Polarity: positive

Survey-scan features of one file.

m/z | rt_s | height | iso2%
670.624 | 1005 | 4.8e1 | -
583.595 | 1005 | 3.9e1 | -
549.506 | 1005 | 3.6e1 | -
547.500 | 1005 | 3.2e1 | -
751.504 | 1005 | 1.3e1 | -
658.618 | 1006 | 5.8e1 | -
628.569 | 1006 | 5.6e1 | -
579.555 | 1006 | 5.6e1 | -
614.548 | 1006 | 5.5e1 | -
589.547 | 1006 | 3.5e1 | -
685.625 | 1006 | 2.6e1 | -
401.934 | 1006 | 2.0e1 | -
644.609 | 1006 | 5.7e1 | -
609.606 | 1006 | 5.2e1 | -
631.584 | 1006 | 5.1e1 | -
561.511 | 1006 | 3.5e1 | -
643.580 | 1006 | 3.4e1 | -
469.917 | 1006 | 3.1e1 | -
415.285 | 1006 | 2.9e1 | -
528.532 | 1006 | 2.8e1 | -
397.313 | 1006 | 2.6e1 | -
143.067 | 1006 | 2.3e1 | -
355.276 | 1006 | 1.9e1 | -
115.085 | 1007 | 5.5e1 | -
523.486 | 1007 | 3.3e1 | -
742.704 | 1007 | 2.4e1 | -
598.502 | 1007 | 2.4e1 | -
838.827 | 1007 | 2.1e1 | -
571.488 | 1007 | 2.0e1 | -
758.709 | 1007 | 2.0e1 | -
483.458 | 1007 | 1.3e1 | -
595.589 | 1007 | 6.1e1 | -
638.635 | 1007 | 6.1e1 | -
534.491 | 1007 | 5.0e1 | -
565.536 | 1007 | 5.0e1 | -
600.540 | 1007 | 4.7e1 | -
656.605 | 1007 | 4.6e1 | -
553.541 | 1007 | 3.8e1 | -
535.491 | 1007 | 3.5e1 | -
509.473 | 1007 | 3.0e1 | -
484.486 | 1007 | 3.0e1 | -
499.498 | 1007 | 1.4e1 | -
524.505 | 1008 | 6.0e1 | -
617.556 | 1008 | 4.4e1 | -
566.879 | 1008 | 3.9e1 | -
537.509 | 1008 | 3.4e1 | -
519.456 | 1008 | 2.4e1 | -
407.322 | 1008 | 1.5e1 | -
756.737 | 1008 | 1.2e1 | -
406.327 | 1008 | 6.0e1 | -
265.958 | 1008 | 5.7e1 | -
688.657 | 1008 | 5.7e1 | -
560.509 | 1008 | 5.6e1 | -
629.562 | 1008 | 3.2e1 | -
682.610 | 1008 | 2.8e1 | -
540.541 | 1009 | 6.7e1 | -
265.963 | 1009 | 6.2e1 | -
593.578 | 1009 | 5.8e1 | -
532.477 | 1009 | 3.6e1 | -
770.837 | 1009 | 2.6e1 | -
504.445 | 1009 | 2.2e1 | -
526.524 | 1009 | 5.4e1 | -
663.642 | 1009 | 4.9e1 | -
642.583 | 1009 | 4.7e1 | -
645.593 | 1009 | 3.7e1 | -
613.532 | 1009 | 3.2e1 | -
129.988 | 1009 | 2.4e1 | -
690.681 | 1010 | 5.6e1 | -
591.557 | 1010 | 5.4e1 | -
661.616 | 1010 | 4.1e1 | -
903.730 | 1010 | 3.8e1 | -
601.520 | 1010 | 3.6e1 | -
555.554 | 1010 | 3.0e1 | -
136.021 | 1010 | 1.6e1 | -
149.019 | 1010 | 1.5e1 | -
526.419 | 1010 | 1.0e1 | -
692.679 | 1010 | 4.9e1 | -
706.711 | 1010 | 3.3e1 | -
641.569 | 1010 | 2.8e1 | -
732.727 | 1010 | 2.1e1 | -
102.090 | 1010 | 1.7e1 | -
571.597 | 1010 | 1.6e1 | -
763.512 | 1010 | 1.5e1 | -
510.489 | 1011 | 5.0e1 | -
589.539 | 1011 | 4.5e1 | -
702.684 | 1011 | 4.3e1 | -
496.481 | 1011 | 4.0e1 | -
498.490 | 1011 | 3.2e1 | -
677.664 | 1011 | 3.1e1 | -
657.600 | 1011 | 2.7e1 | -
427.296 | 1011 | 2.5e1 | -
486.495 | 1011 | 1.6e1 | -
562.521 | 1011 | 6.7e1 | -
605.564 | 1011 | 4.8e1 | -
655.583 | 1011 | 3.3e1 | -
543.456 | 1011 | 2.4e1 | -
112.109 | 1011 | 1.0e1 | -
635.607 | 1012 | 5.4e1 | -
686.660 | 1012 | 3.8e1 | -
643.587 | 1012 | 3.2e1 | -
599.517 | 1012 | 3.1e1 | -
443.331 | 1012 | 2.8e1 | -
621.607 | 1012 | 5.3e1 | -
143.064 | 1012 | 2.6e1 | -
703.694 | 1012 | 2.4e1 | -
480.460 | 1012 | 1.9e1 | -
497.484 | 1012 | 1.4e1 | -
676.668 | 1013 | 6.8e1 | -
579.553 | 1013 | 6.4e1 | -
565.547 | 1013 | 4.9e1 | -
684.631 | 1013 | 4.5e1 | -
654.564 | 1013 | 2.6e1 | -
904.719 | 1013 | 2.1e1 | -
401.281 | 1013 | 1.1e1 | -
540.542 | 1013 | 6.1e1 | -
508.479 | 1013 | 5.2e1 | -
609.609 | 1013 | 4.7e1 | -
498.894 | 1013 | 4.4e1 | -
714.675 | 1013 | 3.7e1 | -
639.650 | 1013 | 3.1e1 | -
679.660 | 1013 | 3.0e1 | -
326.874 | 1013 | 1.5e1 | -
481.458 | 1013 | 1.3e1 | -
663.654 | 1014 | 3.8e1 | -
531.401 | 1014 | 3.6e1 | -
143.067 | 1014 | 2.4e1 | -
517.448 | 1014 | 2.1e1 | -
515.346 | 1014 | 1.4e1 | -
652.654 | 1014 | 6.7e1 | -
672.628 | 1014 | 5.6e1 | -
543.113 | 1014 | 5.2e1 | -
595.597 | 1014 | 5.1e1 | -
637.636 | 1014 | 4.5e1 | -
539.154 | 1014 | 4.1e1 | -
659.617 | 1014 | 3.2e1 | -
186.147 | 1014 | 2.0e1 | -
470.472 | 1014 | 1.4e1 | -
729.698 | 1014 | 1.4e1 | -
664.661 | 1015 | 6.7e1 | -
642.591 | 1015 | 5.4e1 | -
512.512 | 1015 | 5.0e1 | -
563.529 | 1015 | 3.7e1 | -
687.628 | 1015 | 3.3e1 | -
657.614 | 1015 | 2.8e1 | -
777.526 | 1015 | 2.3e1 | -
107.966 | 1015 | 1.4e1 | -
524.512 | 1015 | 6.4e1 | -
550.174 | 1015 | 5.6e1 | -
688.654 | 1015 | 5.3e1 | -
265.960 | 1016 | 6.4e1 | -
577.536 | 1016 | 5.9e1 | -
614.547 | 1016 | 5.8e1 | -
539.534 | 1016 | 4.4e1 | -
570.579 | 1016 | 4.2e1 | -
598.600 | 1016 | 4.1e1 | -
469.921 | 1016 | 3.3e1 | -
599.502 | 1016 | 3.0e1 | -
129.985 | 1016 | 2.3e1 | -
504.444 | 1016 | 1.8e1 | -
407.321 | 1016 | 1.5e1 | -
743.680 | 1016 | 1.4e1 | -
197.973 | 1016 | 1.2e1 | -
157.082 | 1016 | 6.7e1 | -
672.636 | 1016 | 5.7e1 | -
362.926 | 1016 | 5.4e1 | -
575.531 | 1016 | 4.7e1 | -
549.504 | 1016 | 4.7e1 | -
603.555 | 1016 | 4.4e1 | -
572.507 | 1016 | 4.0e1 | -
471.338 | 1016 | 2.2e1 | -
415.286 | 1016 | 2.1e1 | -
517.435 | 1016 | 1.4e1 | -
584.608 | 1017 | 3.9e1 | -
136.020 | 1017 | 1.5e1 | -
903.726 | 1017 | 4.2e1 | -
680.683 | 1017 | 3.9e1 | -
494.467 | 1017 | 3.7e1 | -
714.663 | 1017 | 2.9e1 | -
730.713 | 1017 | 2.3e1 | -
355.282 | 1017 | 2.2e1 | -
129.989 | 1017 | 1.9e1 | -
103.953 | 1017 | 1.8e1 | -
243.944 | 1017 | 1.6e1 | -
607.596 | 1018 | 6.5e1 | -
498.903 | 1018 | 4.2e1 | -
601.535 | 1018 | 4.1e1 | -
903.743 | 1018 | 3.9e1 | -
639.642 | 1018 | 2.9e1 | -
701.659 | 1018 | 2.8e1 | -
547.482 | 1018 | 2.7e1 | -
678.665 | 1018 | 5.8e1 | -
615.548 | 1018 | 4.4e1 | -
555.562 | 1018 | 3.8e1 | -
537.895 | 1018 | 1.7e1 | -
532.482 | 1019 | 4.7e1 | -
551.528 | 1019 | 4.2e1 | -
561.517 | 1019 | 3.6e1 | -
542.538 | 1019 | 3.3e1 | -
681.692 | 1019 | 2.6e1 | -
589.541 | 1019 | 5.7e1 | -
157.079 | 1019 | 5.6e1 | -
525.511 | 1019 | 3.6e1 | -
559.482 | 1019 | 3.5e1 | -
482.455 | 1019 | 2.8e1 | -
699.621 | 1019 | 2.4e1 | -
605.561 | 1020 | 4.9e1 | -
414.271 | 1020 | 3.7e1 | -
544.469 | 1020 | 2.4e1 | -
698.649 | 1021 | 3.8e1 | -
684.640 | 1021 | 3.4e1 | -
655.581 | 1021 | 2.8e1 | -
687.658 | 1021 | 2.4e1 | -
495.467 | 1021 | 2.1e1 | -
338.778 | 1021 | 5.7e1 | -
471.337 | 1021 | 1.7e1 | -
1044.510 | 1021 | 1.3e1 | -
968.589 | 1022 | 2.5e1 | -
500.517 | 1022 | 2.1e1 | -
621.595 | 1022 | 5.9e1 | -
1095.543 | 1022 | 5.2e1 | -
686.650 | 1022 | 5.1e1 | -
649.636 | 1022 | 4.5e1 | -
1066.559 | 1022 | 4.1e1 | -
958.522 | 1022 | 3.8e1 | -
718.702 | 1022 | 3.3e1 | -
707.701 | 1022 | 2.1e1 | -
401.938 | 1022 | 1.3e1 | -
569.577 | 1023 | 4.2e1 | -
682.625 | 1023 | 3.8e1 | -
555.551 | 1023 | 3.6e1 | -
976.532 | 1023 | 2.8e1 | -
102.128 | 1023 | 1.5e1 | -
609.600 | 1023 | 6.3e1 | -
508.479 | 1023 | 4.9e1 | -
549.505 | 1023 | 4.7e1 | -
1001.489 | 1023 | 4.3e1 | -
146.980 | 1023 | 4.1e1 | -
470.460 | 1023 | 2.2e1 | -
495.460 | 1023 | 2.1e1 | -
949.503 | 1023 | 1.7e1 | -
952.533 | 1023 | 1.2e1 | -
915.455 | 1024 | 4.9e1 | -
494.463 | 1024 | 4.2e1 | -
691.677 | 1024 | 4.2e1 | -
537.515 | 1024 | 3.7e1 | -
724.669 | 1024 | 3.0e1 | -
714.673 | 1024 | 3.0e1 | -
699.632 | 1024 | 2.9e1 | -
1164.552 | 1024 | 1.6e1 | -
642.591 | 1024 | 6.4e1 | -
510.489 | 1024 | 6.0e1 | -
700.662 | 1024 | 5.9e1 | -
577.525 | 1024 | 5.7e1 | -
915.440 | 1024 | 5.2e1 | -
698.640 | 1024 | 4.8e1 | -
888.485 | 1024 | 2.3e1 | -
869.423 | 1024 | 1.8e1 | -
673.864 | 1024 | 1.6e1 | -
539.526 | 1025 | 5.1e1 | -
569.566 | 1025 | 4.3e1 | -
921.439 | 1025 | 4.2e1 | -
514.519 | 1025 | 3.2e1 | -
521.473 | 1025 | 3.1e1 | -
513.512 | 1025 | 2.7e1 | -
581.573 | 1025 | 6.5e1 | -
666.661 | 1025 | 6.4e1 | -
583.583 | 1025 | 5.8e1 | -
665.645 | 1025 | 4.6e1 | -
706.702 | 1025 | 4.6e1 | -
705.694 | 1025 | 4.2e1 | -
525.507 | 1025 | 4.1e1 | -
469.923 | 1025 | 3.1e1 | -
928.511 | 1025 | 2.7e1 | -
355.278 | 1025 | 2.1e1 | -
186.148 | 1025 | 2.0e1 | -
407.324 | 1025 | 1.8e1 | -
136.019 | 1025 | 1.6e1 | -
605.562 | 1026 | 6.8e1 | -
670.608 | 1026 | 5.6e1 | -
601.523 | 1026 | 4.3e1 | -
518.463 | 1026 | 3.3e1 | -
533.479 | 1026 | 3.2e1 | -
613.532 | 1026 | 6.3e1 | -
656.590 | 1026 | 5.7e1 | -
586.529 | 1026 | 5.2e1 | -
629.568 | 1026 | 4.7e1 | -
544.462 | 1026 | 3.9e1 | -
599.520 | 1026 | 3.1e1 | -
504.444 | 1026 | 3.0e1 | -
827.401 | 1026 | 2.5e1 | -
520.475 | 1027 | 5.8e1 | -
631.575 | 1027 | 5.7e1 | -
661.628 | 1027 | 5.1e1 | -
572.510 | 1027 | 4.7e1 | -
555.556 | 1027 | 4.4e1 | -
530.840 | 1027 | 2.3e1 | -
800.773 | 1027 | 9.6e0 | -
600.536 | 1027 | 6.4e1 | -
642.580 | 1027 | 6.1e1 | -
532.469 | 1027 | 5.9e1 | -
546.495 | 1027 | 5.5e1 | -
587.516 | 1027 | 5.1e1 | -
570.578 | 1027 | 5.0e1 | -
770.839 | 1027 | 4.0e1 | -
511.499 | 1027 | 3.0e1 | -
904.737 | 1027 | 3.0e1 | -
530.473 | 1027 | 2.9e1 | -
539.520 | 1028 | 5.0e1 | -
527.533 | 1028 | 3.4e1 | -
703.681 | 1028 | 3.2e1 | -
802.782 | 1028 | 3.1e1 | -
570.470 | 1028 | 2.5e1 | -
429.296 | 1028 | 2.1e1 | -
517.444 | 1028 | 1.8e1 | -
617.566 | 1028 | 6.5e1 | -
422.331 | 1028 | 3.6e1 | -
730.711 | 1028 | 3.5e1 | -
709.707 | 1028 | 2.4e1 | -
654.612 | 1029 | 6.0e1 | -
686.638 | 1029 | 5.2e1 | -
575.526 | 1029 | 5.1e1 | -
683.614 | 1029 | 3.2e1 | -
685.649 | 1029 | 2.9e1 | -
726.652 | 1029 | 2.6e1 | -
512.510 | 1029 | 6.1e1 | -
615.552 | 1029 | 5.3e1 | -
532.480 | 1029 | 4.4e1 | -
673.618 | 1029 | 4.3e1 | -
629.573 | 1029 | 4.3e1 | -
627.536 | 1029 | 3.8e1 | -
586.520 | 1030 | 6.5e1 | -
498.897 | 1030 | 5.2e1 | -
675.636 | 1030 | 4.9e1 | -
506.464 | 1030 | 4.3e1 | -
693.677 | 1030 | 4.1e1 | -
559.494 | 1030 | 3.4e1 | -
492.446 | 1030 | 2.8e1 | -
103.956 | 1030 | 2.7e1 | -
464.403 | 1030 | 1.7e1 | -
645.590 | 1030 | 6.0e1 | -
680.676 | 1030 | 5.7e1 | -
615.541 | 1030 | 4.9e1 | -
406.330 | 1030 | 4.8e1 | -
561.513 | 1030 | 4.4e1 | -
535.498 | 1030 | 4.2e1 | -
732.724 | 1030 | 4.1e1 | -
490.429 | 1030 | 2.7e1 | -
493.448 | 1030 | 2.3e1 | -
786.769 | 1030 | 1.8e1 | -
663.646 | 1031 | 6.7e1 | -
684.631 | 1031 | 5.3e1 | -
600.545 | 1031 | 5.0e1 | -
657.594 | 1031 | 4.4e1 | -
718.710 | 1031 | 4.2e1 | -
146.979 | 1031 | 3.5e1 | -
499.489 | 1031 | 2.5e1 | -
313.237 | 1031 | 1.8e1 | -
637.638 | 1032 | 6.6e1 | -
577.532 | 1032 | 6.3e1 | -
584.580 | 1032 | 6.1e1 | -
553.544 | 1032 | 6.0e1 | -
668.608 | 1032 | 5.3e1 | -
496.478 | 1032 | 5.3e1 | -
704.711 | 1032 | 5.1e1 | -
653.670 | 1032 | 3.8e1 | -
708.706 | 1032 | 3.6e1 | -
523.494 | 1032 | 3.4e1 | -
519.452 | 1032 | 2.5e1 | -
756.730 | 1032 | 2.4e1 | -
530.847 | 1032 | 2.0e1 | -
510.494 | 1032 | 6.2e1 | -
565.537 | 1032 | 6.1e1 | -
694.687 | 1032 | 5.7e1 | -
702.675 | 1032 | 5.1e1 | -
487.364 | 1032 | 4.5e1 | -
730.703 | 1032 | 4.4e1 | -
157.082 | 1032 | 4.1e1 | -
341.261 | 1032 | 2.4e1 | -
442.302 | 1032 | 1.9e1 | -
628.569 | 1033 | 6.7e1 | -
611.606 | 1033 | 5.0e1 | -
671.595 | 1033 | 3.7e1 | -
129.987 | 1033 | 3.2e1 | -
653.562 | 1033 | 2.6e1 | -
502.419 | 1033 | 2.5e1 | -
478.436 | 1033 | 1.9e1 | -
691.677 | 1033 | 5.2e1 | -
716.699 | 1033 | 5.2e1 | -
551.535 | 1033 | 5.2e1 | -
659.617 | 1033 | 5.2e1 | -
626.633 | 1033 | 4.5e1 | -
1027.555 | 1033 | 4.3e1 | -
521.474 | 1033 | 2.8e1 | -
499.504 | 1033 | 2.0e1 | -
537.895 | 1034 | 2.8e1 | -
534.497 | 1034 | 6.6e1 | -
560.505 | 1034 | 6.5e1 | -
691.690 | 1034 | 4.1e1 | -
545.474 | 1034 | 3.9e1 | -
795.509 | 1034 | 3.4e1 | -
